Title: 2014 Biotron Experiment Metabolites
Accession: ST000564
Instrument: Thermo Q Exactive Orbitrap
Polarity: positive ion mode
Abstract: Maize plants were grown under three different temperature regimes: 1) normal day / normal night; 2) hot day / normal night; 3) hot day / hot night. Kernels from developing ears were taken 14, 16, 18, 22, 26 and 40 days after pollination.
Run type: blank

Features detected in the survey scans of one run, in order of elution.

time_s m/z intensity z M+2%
1004 127.123 3.8e4 - -
1004 131.035 3.8e4 - -
1004 109.076 4.6e5 1 -
1004 156.077 6.7e4 - -
1004 124.076 5.3e4 - -
1004 141.959 3.9e4 - -
1004 174.103 5.8e4 - -
1004 559.440 4.9e4 - -
1005 83.082 2.7e5 - -
1005 224.012 2.0e5 - -
1005 759.637 4.6e4 - -
1005 89.072 1.1e5 - -
1005 128.144 8.6e4 - -
1005 113.017 4.0e4 - -
1006 86.097 3.0e5 - -
1006 83.041 3.0e5 - -
1006 83.080 2.0e5 - -
1006 461.413 6.4e4 - -
1006 139.123 4.8e4 - -
1006 84.045 1.2e5 - -
1006 141.077 3.6e4 - -
1007 89.507 2.6e5 - -
1007 76.077 1.0e5 - -
1007 105.071 6.6e4 - -
1007 119.026 3.7e4 - -
1007 400.415 1.1e5 - -
1007 130.534 3.2e5 - -
1007 141.102 9.9e4 - -
1007 714.565 6.2e4 1 -
1007 80.949 4.4e4 - -
1008 745.558 1.9e5 - -
1008 84.045 1.3e5 - -
1008 110.519 7.6e4 - -
1008 132.102 6.3e4 - -
1008 114.103 5.0e4 - -
1008 424.397 3.8e4 - -
1008 153.103 6.9e4 - -
1008 213.122 6.4e4 - -
1008 725.558 5.2e4 - -
1008 99.067 5.1e4 - -
1008 217.105 4.8e4 - -
1008 146.981 2.4e5 - -
1008 126.078 1.2e5 - -
1008 140.107 8.2e4 - -
1008 158.097 6.5e4 - -
1008 114.055 3.6e4 - -
1009 74.097 3.3e5 - -
1009 94.066 2.4e5 - -
1009 151.098 7.4e4 - -
1009 134.097 4.7e4 - -
1009 112.095 4.6e4 - -
1009 212.119 4.7e5 - -
1009 102.092 1.4e5 - -
1009 248.170 8.5e4 - -
1009 189.114 7.8e4 - -
1009 115.095 6.7e4 - -
1009 97.052 4.6e4 - -
1009 816.625 4.3e4 - -
1010 138.066 3.5e5 - -
1010 789.615 3.1e5 - -
1010 89.072 1.2e5 - -
1010 156.113 4.5e4 - -
1010 225.135 4.0e4 - -
1010 291.196 5.4e4 - -
1010 126.128 6.7e4 - -
1010 233.151 5.3e4 - -
1010 166.117 4.9e4 - -
1010 167.093 4.8e4 - -
1010 179.070 4.0e4 - -
1011 166.109 1.3e5 - -
1011 126.078 1.3e5 - -
1011 99.092 7.5e4 - -
1011 186.186 4.1e4 - -
1011 88.113 3.9e4 - -
1011 769.558 3.7e4 - -
1011 132.004 2.9e5 - -
1011 629.196 9.9e4 1 -
1011 105.015 6.5e4 - -
1012 123.092 4.6e5 - -
1012 86.097 2.1e5 - -
1012 628.195 1.5e5 - -
1012 128.082 7.2e4 - -
1012 144.077 5.5e4 - -
1012 190.098 3.6e4 - -
1012 126.067 1.4e5 - -
1012 153.114 7.0e4 - -
1012 79.030 7.0e4 - -
1012 718.574 6.5e4 - -
1012 100.088 4.9e4 - -
1012 89.507 2.4e5 - -
1012 115.051 8.5e4 - -
1012 180.114 4.8e4 - -
1012 206.140 3.8e4 - -
1012 261.131 3.6e4 - -
1013 230.140 4.7e4 - -
1013 108.069 4.5e4 - -
1013 165.077 3.7e4 - -
1013 102.067 3.3e5 - -
1013 126.103 2.0e5 - -
1013 762.593 1.4e5 - -
1013 100.113 1.1e5 - -
1013 815.698 5.7e4 - -
1013 120.081 5.6e4 - -
1013 164.118 1.1e5 - -
1013 85.068 6.5e4 - -
1013 114.067 6.2e4 - -
1013 771.608 9.7e4 1 -
1013 716.560 9.5e4 - -
1013 768.552 6.3e4 - -
1013 795.572 5.4e4 - -
1013 816.626 5.4e4 - -
1014 813.621 1.4e5 - -
1014 130.098 1.3e5 - -
1014 733.559 9.4e4 - -
1014 151.123 7.4e4 - -
1014 798.599 7.4e4 - -
1014 117.103 4.9e4 - -
1014 268.264 4.5e4 - -
1014 179.064 4.1e4 - -
1014 743.577 1.3e5 - -
1014 814.688 6.4e4 - -
1014 540.427 4.5e4 - -
1014 254.248 4.3e4 - -
1014 814.633 4.5e5 - -
1014 144.113 1.6e5 - -
1014 207.124 9.2e4 - -
1014 143.118 4.7e4 - -
1014 142.061 4.6e4 - -
1014 167.118 4.5e4 - -
1014 142.098 4.0e4 - -
1014 877.574 4.0e4 - -
1015 812.615 2.5e5 - -
1015 704.578 1.7e5 - -
1015 801.620 8.0e4 - -
1015 136.112 7.3e4 - -
1015 278.212 4.8e4 - -
1015 191.129 4.5e4 - -
1015 89.507 2.7e5 - -
1015 757.557 1.1e5 - -
1015 105.055 6.7e4 - -
1015 155.118 5.8e4 - -
1015 811.668 5.4e4 - -
1015 79.991 4.4e4 - -
1016 770.607 1.9e5 - -
1016 101.083 1.2e5 - -
1016 121.076 5.9e4 - -
1016 101.050 4.9e4 - -
1016 700.528 4.6e4 - -
1016 147.067 3.6e4 - -
1016 112.113 1.4e5 - -
1016 119.082 1.3e5 - -
1016 407.250 3.8e4 - -
1016 809.652 3.7e4 - -
1016 84.058 4.7e5 - -
1016 115.087 3.4e5 - -
1016 89.507 2.3e5 - -
1016 102.069 2.2e5 - -
1016 87.056 1.9e5 - -
1016 101.061 1.6e5 - -
1016 746.602 1.4e5 - -
1016 89.072 1.4e5 - -
1016 813.685 1.3e5 - -
1016 71.061 1.1e5 - -
1016 75.056 1.0e5 - -
1016 105.031 7.6e4 - -
1016 705.584 6.2e4 - -
1016 94.053 4.8e4 - -
1016 163.123 3.7e4 - -
1017 165.114 4.4e5 - -
1017 703.576 4.0e5 - -
1017 85.077 3.7e5 - -
1017 756.554 2.3e5 - -
1017 124.051 1.6e5 - -
1017 129.102 1.2e5 - -
1017 400.378 6.3e4 - -
1017 97.040 5.3e4 - -
1017 768.589 1.3e5 - -
1017 312.362 3.8e4 - -
1017 96.064 3.7e4 - -
1017 73.077 8.9e4 - -
1017 176.140 5.5e4 - -
1018 772.585 3.8e5 - -
1018 125.091 2.6e5 - -
1018 815.637 2.4e5 - -
1018 138.103 2.4e5 - -
1018 140.082 1.7e5 - -
1018 734.569 1.7e5 1 -
1018 80.050 1.5e5 - -
1018 746.563 8.0e4 - -
1018 406.748 4.9e4 - -
1018 126.086 4.6e4 - -
1018 796.583 4.1e4 - -
1018 415.397 3.6e4 - -
1018 110.522 3.1e5 - -
1018 745.595 2.5e5 - -
1018 126.078 1.4e5 - -
1018 117.066 1.2e5 - -
1018 82.027 7.2e4 - -
1018 180.990 5.7e4 - -
1018 816.625 5.2e4 1 -
